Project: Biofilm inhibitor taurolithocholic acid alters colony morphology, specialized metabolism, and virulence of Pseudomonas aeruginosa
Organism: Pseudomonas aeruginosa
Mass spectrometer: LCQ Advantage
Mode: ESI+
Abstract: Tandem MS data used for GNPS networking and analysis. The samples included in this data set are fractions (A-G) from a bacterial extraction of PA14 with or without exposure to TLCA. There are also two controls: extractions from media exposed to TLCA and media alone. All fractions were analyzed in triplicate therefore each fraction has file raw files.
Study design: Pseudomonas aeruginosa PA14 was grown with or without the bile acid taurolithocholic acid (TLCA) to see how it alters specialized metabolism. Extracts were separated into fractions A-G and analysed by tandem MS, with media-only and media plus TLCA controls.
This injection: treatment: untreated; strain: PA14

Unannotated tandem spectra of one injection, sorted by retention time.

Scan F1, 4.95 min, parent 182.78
<peaks>
104.54 <7>
126.58 <9>
153.92 <3>
154.68 <100>
163.75 <2>
164.75 <13>
167.56 <5>
168.44 <5>
182.65 <11>
</peaks>

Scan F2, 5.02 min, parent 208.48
<peaks>
104.88 <22>
134.53 <21>
144.45 <10>
145.68 <7>
146.88 <8>
156.66 <17>
161.53 <6>
162.64 <91>
164.57 <15>
172.59 <46>
175.53 <21>
176.46 <34>
177.25 <14>
179.60 <13>
185.05 <37>
186.45 <45>
190.56 <100>
191.57 <7>
193.43 <64>
195.95 <9>
</peaks>

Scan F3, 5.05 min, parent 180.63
<peaks>
104.82 <28>
112.47 <3>
118.27 <10>
124.82 <3>
133.65 <9>
134.70 <4>
136.68 <6>
148.54 <22>
149.40 <5>
152.88 <4>
162.65 <100>
163.78 <2>
165.65 <12>
166.46 <13>
180.29 <9>
</peaks>

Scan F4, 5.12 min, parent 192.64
<peaks>
56.55 <10>
145.43 <43>
146.84 <8>
147.95 <8>
148.67 <100>
156.62 <11>
159.34 <11>
162.58 <4>
164.70 <47>
173.61 <3>
174.76 <13>
177.02 <3>
177.78 <22>
178.64 <13>
182.81 <12>
192.81 <13>
</peaks>

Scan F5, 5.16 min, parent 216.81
<peaks>
110.79 <15>
128.24 <27>
129.70 <13>
130.64 <6>
132.77 <5>
136.86 <3>
154.91 <5>
170.64 <30>
176.19 <11>
184.80 <11>
188.79 <5>
197.15 <4>
198.95 <100>
201.62 <6>
206.27 <8>
216.86 <47>
</peaks>

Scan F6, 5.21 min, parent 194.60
<peaks>
131.78 <2>
148.48 <7>
150.79 <5>
161.59 <33>
162.63 <8>
163.29 <4>
166.98 <4>
175.66 <8>
176.77 <5>
177.98 <5>
179.46 <100>
180.45 <8>
184.89 <8>
194.63 <3>
</peaks>

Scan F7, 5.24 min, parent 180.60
<peaks>
94.72 <4>
104.80 <7>
117.68 <7>
122.32 <17>
135.77 <7>
136.89 <5>
138.72 <7>
149.06 <8>
152.72 <17>
161.80 <5>
162.79 <100>
180.75 <20>
</peaks>

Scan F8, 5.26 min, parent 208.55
<peaks>
115.77 <7>
134.66 <22>
142.60 <12>
148.92 <8>
150.53 <12>
151.60 <6>
152.63 <10>
153.43 <29>
160.62 <13>
162.99 <32>
164.78 <35>
172.79 <100>
175.59 <15>
178.80 <5>
179.59 <4>
189.75 <23>
190.64 <31>
191.85 <75>
193.37 <29>
194.57 <18>
208.82 <38>
</peaks>

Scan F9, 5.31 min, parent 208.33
<peaks>
82.31 <14>
120.90 <21>
122.90 <12>
134.82 <19>
161.75 <26>
162.87 <100>
170.37 <15>
172.55 <55>
175.44 <56>
177.63 <48>
178.95 <12>
179.64 <17>
180.44 <31>
190.51 <89>
193.57 <52>
206.50 <5>
</peaks>

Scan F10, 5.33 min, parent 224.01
<peaks>
147.29 <13>
164.42 <5>
176.77 <17>
177.50 <8>
191.62 <100>
206.65 <8>
209.36 <38>
222.33 <16>
223.95 <39>
</peaks>

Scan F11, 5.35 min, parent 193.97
<peaks>
130.88 <5>
148.72 <10>
150.71 <9>
156.35 <10>
161.70 <23>
171.64 <8>
175.63 <5>
179.52 <100>
193.86 <22>
</peaks>

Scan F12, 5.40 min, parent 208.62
<peaks>
110.43 <8>
120.80 <9>
126.58 <6>
131.15 <5>
132.94 <32>
146.53 <3>
152.81 <8>
161.97 <8>
162.58 <19>
164.63 <14>
172.69 <50>
175.51 <24>
176.38 <40>
177.48 <58>
179.65 <12>
190.65 <100>
192.66 <15>
193.49 <18>
</peaks>

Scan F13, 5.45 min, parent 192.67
<peaks>
116.56 <14>
129.31 <4>
145.48 <19>
148.76 <100>
159.61 <26>
160.63 <14>
164.58 <37>
173.97 <20>
174.61 <38>
177.58 <25>
180.37 <7>
190.71 <7>
192.77 <50>
</peaks>

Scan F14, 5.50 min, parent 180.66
<peaks>
92.81 <4>
117.74 <29>
120.78 <15>
122.72 <16>
133.43 <2>
134.59 <2>
138.55 <5>
148.69 <11>
152.78 <2>
161.94 <8>
162.72 <100>
166.58 <5>
168.38 <3>
180.86 <13>
</peaks>

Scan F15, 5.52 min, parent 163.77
<peaks>
88.72 <33>
100.73 <22>
104.50 <15>
106.69 <85>
117.49 <46>
119.88 <13>
130.73 <22>
131.59 <56>
133.66 <95>
135.44 <10>
136.88 <6>
137.50 <6>
144.79 <32>
148.78 <47>
149.51 <100>
154.03 <40>
164.16 <9>
</peaks>

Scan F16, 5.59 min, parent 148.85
<peaks>
116.52 <100>
117.74 <28>
120.82 <43>
124.88 <6>
129.99 <19>
130.84 <9>
131.65 <16>
132.67 <11>
134.62 <4>
135.66 <11>
148.88 <74>
</peaks>

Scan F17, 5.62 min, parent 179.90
<peaks>
132.83 <7>
147.67 <6>
149.54 <5>
151.75 <3>
160.80 <3>
162.77 <100>
165.40 <24>
174.22 <23>
177.91 <10>
</peaks>

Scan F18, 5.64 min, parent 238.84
<peaks>
120.84 <5>
132.78 <8>
140.02 <4>
150.56 <5>
162.82 <100>
163.59 <2>
164.33 <3>
165.84 <5>
172.13 <9>
176.70 <14>
177.60 <6>
190.72 <5>
192.42 <20>
194.40 <7>
207.03 <17>
212.38 <4>
220.83 <26>
225.77 <11>
239.08 <10>
</peaks>

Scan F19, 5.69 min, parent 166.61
<peaks>
74.70 <13>
84.76 <18>
104.87 <40>
106.26 <14>
119.90 <100>
123.86 <17>
124.52 <5>
134.01 <6>
134.66 <8>
138.71 <6>
148.96 <97>
151.29 <18>
152.49 <94>
156.70 <20>
</peaks>

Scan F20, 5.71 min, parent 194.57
<peaks>
120.98 <3>
130.62 <6>
149.29 <8>
150.79 <9>
161.55 <57>
162.94 <9>
166.82 <8>
176.74 <5>
179.47 <100>
180.36 <7>
194.91 <10>
</peaks>

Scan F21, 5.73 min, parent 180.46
<peaks>
105.84 <8>
117.67 <18>
122.78 <14>
133.52 <14>
148.56 <12>
149.46 <7>
150.38 <6>
151.46 <11>
152.67 <10>
161.91 <24>
162.77 <100>
165.69 <7>
178.68 <13>
180.32 <6>
</peaks>

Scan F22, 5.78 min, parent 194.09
<peaks>
117.76 <2>
148.73 <5>
161.65 <61>
176.72 <4>
178.77 <6>
179.51 <100>
180.70 <4>
193.71 <5>
</peaks>

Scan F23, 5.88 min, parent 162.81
<peaks>
84.63 <6>
87.49 <5>
88.55 <16>
92.64 <12>
100.60 <7>
104.70 <30>
106.52 <100>
116.91 <11>
118.72 <45>
120.73 <4>
122.02 <10>
129.81 <25>
130.81 <6>
131.58 <19>
144.65 <62>
147.49 <5>
149.63 <15>
162.83 <58>
</peaks>

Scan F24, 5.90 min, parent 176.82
<peaks>
100.76 <12>
115.14 <9>
130.71 <68>
131.46 <10>
132.64 <24>
134.94 <2>
139.40 <13>
144.73 <5>
146.35 <12>
148.47 <59>
157.70 <2>
158.66 <27>
160.75 <3>
161.83 <4>
166.35 <9>
176.73 <100>
</peaks>

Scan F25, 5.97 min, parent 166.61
<peaks>
56.71 <16>
92.70 <15>
104.68 <80>
120.01 <100>
132.74 <8>
133.54 <28>
134.62 <31>
138.87 <56>
148.52 <63>
152.50 <75>
166.67 <5>
</peaks>

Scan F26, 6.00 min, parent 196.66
<peaks>
94.44 <6>
120.18 <4>
136.81 <3>
163.65 <100>
164.63 <24>
166.51 <3>
177.59 <2>
178.84 <12>
181.26 <36>
182.41 <9>
188.78 <4>
</peaks>

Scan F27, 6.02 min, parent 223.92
<peaks>
117.28 <4>
138.83 <14>
145.67 <18>
164.92 <12>
175.15 <7>
176.15 <14>
176.83 <28>
177.57 <34>
187.51 <14>
191.73 <100>
193.51 <11>
194.64 <5>
195.47 <19>
204.98 <4>
206.55 <19>
211.57 <14>
223.88 <22>
</peaks>

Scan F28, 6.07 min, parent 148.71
<peaks>
92.76 <10>
100.66 <12>
104.72 <37>
106.90 <3>
116.56 <100>
119.90 <3>
120.81 <28>
129.63 <8>
130.78 <16>
134.64 <31>
138.05 <7>
148.92 <17>
</peaks>

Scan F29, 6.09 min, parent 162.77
<peaks>
73.68 <11>
88.60 <37>
91.01 <13>
100.63 <15>
104.78 <44>
106.77 <53>
115.58 <5>
116.74 <16>
118.76 <77>
120.59 <11>
129.83 <13>
130.85 <52>
131.66 <14>
134.16 <25>
134.81 <88>
136.60 <5>
144.77 <85>
148.49 <29>
162.75 <100>
</peaks>

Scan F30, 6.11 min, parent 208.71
<peaks>
104.72 <12>
146.83 <30>
153.12 <29>
165.00 <6>
172.67 <27>
176.71 <44>
179.29 <48>
180.30 <10>
189.45 <6>
190.80 <63>
191.63 <37>
193.53 <100>
194.50 <37>
208.97 <91>
</peaks>
